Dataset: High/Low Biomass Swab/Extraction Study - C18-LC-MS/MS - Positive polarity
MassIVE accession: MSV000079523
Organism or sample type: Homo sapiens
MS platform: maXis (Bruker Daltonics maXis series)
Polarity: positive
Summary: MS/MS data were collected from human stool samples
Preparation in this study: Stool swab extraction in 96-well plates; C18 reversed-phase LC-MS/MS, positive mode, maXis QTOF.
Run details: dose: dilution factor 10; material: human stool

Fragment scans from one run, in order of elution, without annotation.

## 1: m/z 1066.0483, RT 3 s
1056.5419: 7 / 944.9948: 16 / 943.9918: 68 /
934.7255: 6 / 856.2794: 6 / 792.3122: 9 /
755.6614: 6 / 541.5176: 7 / 359.3166: 6 /
147.0989: 6 / 146.0534: 6 / 145.0466: 100 /
135.0061: 8 / 103.0999: 7

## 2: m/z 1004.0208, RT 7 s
944.9902: 30 / 943.9887: 100 / 863.9347: 8 /
852.9374: 8 / 826.7183: 8 / 787.2614: 7 /
770.8588: 9 / 758.6865: 9 / 731.8763: 7 /
713.8423: 7 / 686.8065: 7 / 677.6052: 12 /
571.6733: 8 / 145.0403: 8

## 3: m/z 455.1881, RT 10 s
455.1891: 100 / 358.9548: 12 / 349.9310: 11 /
322.8959: 11 / 316.9811: 12 / 313.9339: 10 /
296.8939: 11 / 269.9520: 11 / 265.0876: 10 /
258.9508: 14 / 234.9762: 12 / 189.9223: 10 /
140.9820: 11 / 130.0853: 11

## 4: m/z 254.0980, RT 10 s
219.8796: 13 / 194.9926: 18 / 179.0333: 10 /
159.0155: 25 / 152.9733: 16 / 140.9772: 12 /
134.9638: 31 / 116.9971: 24 / 115.0700: 12 /
100.9931: 11 / 99.9867: 15 / 98.9866: 100 /
87.0461: 13 / 81.9596: 11

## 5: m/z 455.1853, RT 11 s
455.1883: 100 / 430.9818: 9 / 394.4318: 10 /
351.9457: 9 / 331.8837: 9 / 311.2589: 9 /
307.9811: 9 / 303.3687: 10 / 299.9537: 10 /
240.8729: 9 / 231.9899: 11 / 217.9822: 11 /
214.9461: 9 / 173.0772: 9

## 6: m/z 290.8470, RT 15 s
246.1660: 5 / 213.9800: 6 / 207.0803: 7 /
207.0288: 5 / 206.8846: 8 / 191.1383: 6 /
175.1145: 11 / 168.0898: 6 / 153.0689: 5 /
124.9227: 15 / 123.0917: 9 / 122.9572: 5 /
122.9238: 100 / 118.0887: 5

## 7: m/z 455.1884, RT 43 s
455.1870: 100 / 321.1145: 10 / 259.1395: 10 /
254.1045: 13 / 227.0565: 10 / 223.0704: 24 /
195.0730: 15 / 186.1005: 10 / 186.0400: 14 /
159.0011: 10 / 136.9534: 10 / 122.0263: 10 /
120.0469: 10 / 81.0363: 11

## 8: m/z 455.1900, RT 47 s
455.1866: 100 / 391.1613: 12 / 376.1583: 11 /
309.8749: 11 / 306.0651: 9 / 302.0784: 9 /
257.0264: 9 / 223.0708: 13 / 213.0470: 16 /
195.0759: 12 / 164.0034: 9 / 150.0995: 11 /
147.0704: 12 / 139.1209: 10

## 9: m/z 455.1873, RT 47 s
455.1861: 100 / 402.6513: 11 / 313.1185: 11 /
308.0946: 13 / 297.8229: 12 / 295.1903: 11 /
295.0674: 11 / 265.0681: 11 / 238.0795: 16 /
238.0366: 11 / 223.0969: 12 / 220.9510: 10 /
195.0723: 24 / 188.0715: 14

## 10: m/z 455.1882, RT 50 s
455.1877: 100 / 352.2035: 13 / 337.0359: 13 /
308.9940: 13 / 272.0041: 13 / 261.1214: 12 /
245.1282: 13 / 242.0749: 12 / 223.0667: 30 /
195.0746: 24 / 191.0831: 13 / 177.0678: 13 /
136.0825: 17 / 130.0900: 14

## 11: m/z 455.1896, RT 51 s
455.1853: 100 / 453.1701: 10 / 298.8774: 9 /
293.0687: 13 / 288.0781: 9 / 284.0398: 12 /
251.1188: 9 / 235.0617: 10 / 223.0707: 24 /
200.0627: 10 / 161.9959: 9 / 130.9804: 9 /
130.0867: 11 / 84.0454: 11

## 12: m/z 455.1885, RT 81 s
455.1865: 100 / 393.2444: 9 / 385.1806: 9 /
333.0257: 9 / 324.9521: 12 / 274.9596: 9 /
266.8416: 10 / 223.0689: 13 / 195.0739: 20 /
194.9969: 10 / 154.0615: 10 / 136.0360: 8 /
129.1054: 9 / 114.9613: 9
